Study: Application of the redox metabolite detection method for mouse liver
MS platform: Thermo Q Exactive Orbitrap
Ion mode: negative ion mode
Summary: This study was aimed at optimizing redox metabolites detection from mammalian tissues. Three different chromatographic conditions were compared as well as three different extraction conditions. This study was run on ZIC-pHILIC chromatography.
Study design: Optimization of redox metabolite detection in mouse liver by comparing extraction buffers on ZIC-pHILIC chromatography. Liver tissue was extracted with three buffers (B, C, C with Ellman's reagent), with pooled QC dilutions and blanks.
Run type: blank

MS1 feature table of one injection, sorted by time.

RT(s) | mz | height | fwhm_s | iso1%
621 | 458.237 | 1.6e4 | 7 | -
623 | 225.186 | 2.5e4 | 39 | -
623 | 150.938 | 2.4e4 | 24 | -
623 | 240.871 | 2.3e4 | 7 | -
623 | 164.035 | 2.1e4 | 33 | -
623 | 114.936 | 2.0e4 | 22 | -
623 | 126.056 | 1.7e4 | 9 | -
623 | 197.097 | 1.6e4 | 9 | -
626 | 83.014 | 2.9e4 | 24 | -
626 | 100.040 | 2.2e4 | 37 | -
626 | 123.009 | 2.2e4 | 50 | -
626 | 191.108 | 2.1e4 | 22 | -
626 | 277.144 | 1.9e4 | 7 | -
626 | 189.077 | 1.8e4 | 9 | -
626 | 179.035 | 1.6e4 | 18 | -
628 | 96.977 | 9.2e4 | 31 | -
628 | 183.139 | 2.7e4 | 48 | -
628 | 112.040 | 2.6e4 | 37 | -
628 | 196.011 | 2.4e4 | 39 | -
628 | 179.989 | 2.1e4 | 13 | -
628 | 169.098 | 1.9e4 | 18 | -
628 | 213.077 | 1.7e4 | 11 | -
628 | 108.045 | 1.7e4 | 9 | -
628 | 235.905 | 1.7e4 | 8 | -
628 | 134.961 | 1.6e4 | 22 | -
630 | 116.035 | 1.9e4 | 15 | -
630 | 233.924 | 1.9e4 | 20 | -
630 | 123.946 | 1.8e4 | 9 | -
630 | 234.933 | 1.8e4 | 23 | -
632 | 173.957 | 8.4e4 | 149 | -
632 | 103.999 | 2.5e4 | 44 | -
632 | 126.092 | 2.1e4 | 33 | -
632 | 220.936 | 2.1e4 | 20 | -
632 | 119.050 | 2.1e4 | 42 | -
632 | 428.826 | 1.6e4 | 11 | -
634 | 107.934 | 3.4e4 | 113 | -
634 | 320.896 | 2.3e4 | 7 | -
634 | 181.026 | 2.2e4 | 24 | -
634 | 167.108 | 2.0e4 | 46 | -
634 | 134.047 | 1.8e4 | 11 | -
